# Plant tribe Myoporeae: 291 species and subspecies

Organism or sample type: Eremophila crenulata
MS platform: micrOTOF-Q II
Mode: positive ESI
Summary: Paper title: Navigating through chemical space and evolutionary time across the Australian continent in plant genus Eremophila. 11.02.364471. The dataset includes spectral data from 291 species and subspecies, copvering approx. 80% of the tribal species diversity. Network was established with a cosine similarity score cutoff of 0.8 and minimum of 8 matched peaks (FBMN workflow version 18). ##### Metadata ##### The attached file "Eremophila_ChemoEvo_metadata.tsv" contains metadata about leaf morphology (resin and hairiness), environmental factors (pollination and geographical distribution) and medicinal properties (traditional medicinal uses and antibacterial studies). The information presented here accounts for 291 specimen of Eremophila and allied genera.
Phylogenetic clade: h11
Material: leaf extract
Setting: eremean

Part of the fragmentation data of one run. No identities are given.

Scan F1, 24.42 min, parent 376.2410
#MZ | Intensity [%]
209.1318 | 56
275.1659 | 54
292.2091 | 100
293.1907 | 66
293.2636 | 39
302.1890 | 92
303.2019 | 65

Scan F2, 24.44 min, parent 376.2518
#MZ | Intensity [%]
209.1308 | 4
209.2090 | 4
292.2064 | 4
293.1826 | 10
302.1811 | 6
303.2356 | 4
304.1985 | 3
358.2474 | 5
376.2569 | 100

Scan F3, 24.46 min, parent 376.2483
#MZ | Intensity [%]
89.0564 | 36
209.1285 | 45
292.2134 | 49
293.1858 | 63
302.1881 | 100
374.2732 | 28

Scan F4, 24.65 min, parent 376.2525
#MZ | Intensity [%]
209.1263 | 8
292.2003 | 10
293.1954 | 11
302.1849 | 15
358.2516 | 8
376.2568 | 100

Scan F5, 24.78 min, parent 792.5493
#MZ | Intensity [%]
81.0695 | 5
109.1049 | 5
121.1073 | 5
135.1140 | 5
149.1563 | 5
161.1322 | 4
241.2891 | 5
243.2078 | 6
259.2066 | 4
261.2239 | 10
333.2378 | 7
335.2567 | 100
336.2582 | 19
337.2713 | 10
595.4626 | 15
595.6505 | 5
596.4803 | 6
613.4771 | 33
614.4817 | 18
614.5646 | 8
615.4752 | 5
750.0807 | 5

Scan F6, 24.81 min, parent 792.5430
#MZ | Intensity [%]
95.0831 | 6
123.1169 | 7
135.1120 | 7
149.1349 | 8
163.1510 | 6
241.1989 | 6
259.2107 | 11
261.2215 | 25
261.2859 | 6
279.2323 | 6
333.2399 | 8
334.2558 | 5
335.2537 | 100
335.3538 | 8
336.2701 | 16
336.3824 | 6
337.2835 | 6
595.4807 | 14
596.5055 | 8
613.4805 | 41
614.4823 | 19
615.5031 | 9

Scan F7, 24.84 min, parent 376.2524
#MZ | Intensity [%]
209.1342 | 51
275.1730 | 43
291.3007 | 39
292.2026 | 83
293.1875 | 100
302.1855 | 93
303.2067 | 58

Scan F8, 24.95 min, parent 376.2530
#MZ | Intensity [%]
209.1179 | 7
275.1728 | 5
293.1828 | 10
294.1808 | 5
302.1841 | 21
303.1933 | 8
376.2537 | 100

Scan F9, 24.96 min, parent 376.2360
#MZ | Intensity [%]
292.1986 | 75
293.1824 | 63
293.2218 | 37
302.1818 | 100

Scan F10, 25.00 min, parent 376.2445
#MZ | Intensity [%]
209.1162 | 85
275.1629 | 49
292.2015 | 97
293.1811 | 100
294.1942 | 49
302.1840 | 49

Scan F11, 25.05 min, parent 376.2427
#MZ | Intensity [%]
97.0843 | 27
126.0492 | 31
209.1208 | 26
218.1223 | 31
292.1949 | 31
292.2441 | 26
293.1789 | 60
294.1779 | 40
302.1806 | 100
358.2834 | 27

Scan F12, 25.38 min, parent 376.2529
#MZ | Intensity [%]
292.1912 | 90
292.2367 | 74
293.1860 | 38
302.1859 | 100
303.1906 | 40

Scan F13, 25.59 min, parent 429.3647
#MZ | Intensity [%]
71.0861 | 15
81.0753 | 6
99.1218 | 5
109.0952 | 7
123.1168 | 7
149.0933 | 6
163.1110 | 15
165.0907 | 100
167.0662 | 7
177.0896 | 23
189.1241 | 9
191.1028 | 20
193.1969 | 7
205.1175 | 26
219.1381 | 11
233.1461 | 11
275.1906 | 7
276.2407 | 6
289.2106 | 9
429.3698 | 24

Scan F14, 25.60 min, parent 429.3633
#MZ | Intensity [%]
71.0851 | 20
84.0842 | 7
85.1006 | 7
125.1321 | 5
135.0854 | 5
137.0943 | 9
163.1157 | 11
164.1142 | 8
165.0899 | 100
166.0905 | 22
175.1102 | 8
177.0916 | 12
179.0999 | 6
189.1239 | 5
191.1076 | 15
205.1181 | 16
219.1341 | 7
233.1657 | 7
261.1734 | 6
359.3349 | 5
373.3090 | 5
429.3679 | 21

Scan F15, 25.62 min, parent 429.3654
#MZ | Intensity [%]
71.0835 | 20
85.0993 | 9
95.0876 | 7
149.0925 | 6
163.1103 | 17
165.0898 | 100
175.1097 | 5
177.0880 | 17
177.1254 | 8
191.1064 | 14
205.1228 | 12
219.1379 | 10
247.1671 | 6
258.2224 | 5
331.2718 | 6

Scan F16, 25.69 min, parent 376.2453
#MZ | Intensity [%]
275.1761 | 40
293.2072 | 40
302.1812 | 100
303.1832 | 62
304.2059 | 32

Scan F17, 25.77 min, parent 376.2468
#MZ | Intensity [%]
209.1320 | 77
292.1958 | 100
293.1909 | 69
294.1718 | 51
302.1889 | 79
358.2437 | 75

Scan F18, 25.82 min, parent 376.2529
#MZ | Intensity [%]
111.0316 | 5
209.1253 | 7
292.1974 | 18
293.1894 | 8
302.1809 | 6
376.2574 | 100

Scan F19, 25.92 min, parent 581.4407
#MZ | Intensity [%]
111.0443 | 9
125.1364 | 5
153.0940 | 20
165.0905 | 100
166.0973 | 13
204.1145 | 5
217.1212 | 8
243.2423 | 5
357.2125 | 7
410.3329 | 5
427.3508 | 9
429.3765 | 6
429.4126 | 10

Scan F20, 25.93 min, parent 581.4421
#MZ | Intensity [%]
97.1012 | 5
111.0589 | 5
153.0949 | 22
165.0924 | 100
166.0920 | 15
199.1141 | 7
203.1106 | 7
217.1265 | 10
427.3560 | 21
429.3685 | 10
429.4998 | 7

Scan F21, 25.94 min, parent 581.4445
#MZ | Intensity [%]
111.0425 | 8
119.0903 | 5
153.0927 | 28
154.0970 | 4
165.0895 | 100
166.0982 | 15
189.0916 | 6
217.1172 | 4
231.1371 | 6
303.1519 | 4
341.2166 | 4
427.3570 | 9
427.4907 | 4
429.3631 | 11
563.4462 | 5
581.4482 | 5

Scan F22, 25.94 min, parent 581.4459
#MZ | Intensity [%]
81.0642 | 6
97.0980 | 5
111.1203 | 6
149.1315 | 6
153.0921 | 28
165.0909 | 100
166.0909 | 12
213.1435 | 5
217.1237 | 15
280.2483 | 5
357.2059 | 5
427.3448 | 10
429.3930 | 9
563.4110 | 5

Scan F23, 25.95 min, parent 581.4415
#MZ | Intensity [%]
109.1023 | 5
153.0917 | 23
154.0885 | 8
165.0905 | 100
166.0926 | 9
189.0804 | 5
199.1239 | 5
203.1008 | 7
217.1223 | 7
245.1418 | 4
285.2622 | 5
303.1367 | 5
317.1591 | 6
427.3510 | 5
427.4017 | 6
429.3661 | 12
430.3656 | 5
563.3773 | 5

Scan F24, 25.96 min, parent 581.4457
#MZ | Intensity [%]
111.0456 | 4
153.0919 | 27
154.0881 | 5
165.0911 | 100
166.1009 | 11
166.1571 | 5
203.1027 | 10
203.1431 | 5
231.1406 | 5
329.2273 | 4
357.2015 | 4
427.3498 | 12
428.3662 | 7
429.3598 | 9
429.4164 | 5
430.3685 | 6
563.4619 | 4

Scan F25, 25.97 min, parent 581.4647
#MZ | Intensity [%]
125.1264 | 6
153.0929 | 37
154.0936 | 5
165.0881 | 100
166.0933 | 15
175.0717 | 8
189.1028 | 8
217.1177 | 11
427.3539 | 13
429.3767 | 6
581.4578 | 8

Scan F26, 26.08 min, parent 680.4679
#MZ | Intensity [%]
495.2513 | 7
551.3417 | 10
552.3380 | 8
607.3776 | 41
608.4025 | 23
663.4523 | 100
664.4520 | 58
664.5992 | 6
665.4419 | 7
665.4973 | 7
666.5250 | 6

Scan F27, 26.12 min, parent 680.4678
#MZ | Intensity [%]
109.1103 | 7
551.3336 | 10
607.3747 | 30
607.5187 | 5
608.3859 | 17
637.2355 | 6
663.4512 | 100
664.4523 | 52
664.5372 | 18
665.4557 | 5
665.5242 | 8

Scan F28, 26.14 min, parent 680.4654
#MZ | Intensity [%]
551.3315 | 11
607.3694 | 30
608.3972 | 21
608.4771 | 8
609.4012 | 7
661.7621 | 5
663.4398 | 100
663.6535 | 7
664.4656 | 36
665.4608 | 20

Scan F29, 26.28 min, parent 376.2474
#MZ | Intensity [%]
292.2215 | 63
293.1828 | 85
294.1887 | 47
302.1719 | 100

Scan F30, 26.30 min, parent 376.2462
#MZ | Intensity [%]
231.0430 | 31
292.1925 | 56
293.1839 | 77
294.1707 | 33
302.1795 | 100
303.2083 | 50

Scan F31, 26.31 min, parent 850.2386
#MZ | Intensity [%]
149.0545 | 6
223.0604 | 7
297.0820 | 8
299.0587 | 11
355.0688 | 28
356.0603 | 16
371.0967 | 100
372.0987 | 36
373.0959 | 7
429.0846 | 13
430.0868 | 6
445.1168 | 38
446.1150 | 13
447.1199 | 6
519.2680 | 5
799.7026 | 6

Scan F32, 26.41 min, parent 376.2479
#MZ | Intensity [%]
209.1373 | 55
259.1672 | 46
292.1957 | 74
293.2166 | 56
294.1773 | 36
302.1867 | 100
358.2957 | 38

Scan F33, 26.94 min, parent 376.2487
#MZ | Intensity [%]
161.1409 | 35
209.1215 | 36
292.2020 | 64
293.1790 | 100
302.1785 | 68

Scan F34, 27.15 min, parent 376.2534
#MZ | Intensity [%]
275.1634 | 34
292.2060 | 28
293.1864 | 75
302.1816 | 100
